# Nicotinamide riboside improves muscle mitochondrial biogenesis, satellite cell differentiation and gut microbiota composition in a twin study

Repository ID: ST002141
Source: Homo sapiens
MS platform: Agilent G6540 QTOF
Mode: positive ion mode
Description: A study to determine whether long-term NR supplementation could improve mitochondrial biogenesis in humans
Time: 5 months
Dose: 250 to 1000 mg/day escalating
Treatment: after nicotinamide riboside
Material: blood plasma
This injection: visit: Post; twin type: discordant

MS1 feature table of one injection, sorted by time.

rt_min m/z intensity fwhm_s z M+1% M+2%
10.05 196.126 4.1e2 7 - - -
10.06 279.156 5.0e2 6 - - -
10.06 195.185 4.8e2 10 - - -
10.07 114.065 5.4e2 7 - - -
10.08 145.076 5.9e2 12 - - -
10.08 243.289 4.0e2 15 - - -
10.09 325.201 6.5e2 38 - - -
10.10 336.326 6.6e2 16 - - -
10.11 225.130 7.5e2 31 - - -
10.12 218.983 6.8e2 8 - - -
10.12 199.133 6.7e2 4 - - -
10.12 214.253 6.1e2 19 - - -
10.12 226.160 5.6e2 10 - - -
10.12 600.465 3.9e2 7 - - -
10.13 336.320 4.6e2 5 - - -
10.14 132.102 9.8e2 39 - - -
10.14 239.149 7.6e2 16 - - -
10.14 227.173 6.7e2 9 - - -
10.15 209.139 5.8e2 10 - - -
10.16 437.346 9.3e2 26 - - -
10.16 111.055 4.7e2 49 - - -
10.16 84.959 4.2e2 7 - - -
10.16 197.128 4.0e2 9 - - -
10.17 295.211 8.2e2 15 - - -
10.18 468.388 4.2e2 20 - - -
10.19 664.454 7.0e2 12 - - -
10.19 155.083 4.2e2 5 - - -
10.20 124.039 6.4e2 9 - - -
10.20 133.084 4.6e2 6 - - -
10.22 195.185 4.5e2 6 - - -
10.22 284.293 4.2e2 13 - - -
10.23 288.287 8.3e2 3 - - -
10.25 142.097 7.3e2 26 - - -
10.26 384.402 7.2e2 32 - - -
10.26 166.122 3.8e2 13 - - -
10.27 139.049 6.0e2 17 - - -
10.27 316.322 5.0e2 6 - - -
10.28 239.082 4.5e2 13 - - -
10.29 312.235 4.1e2 6 - - -
10.30 413.266 4.0e2 14 - - -
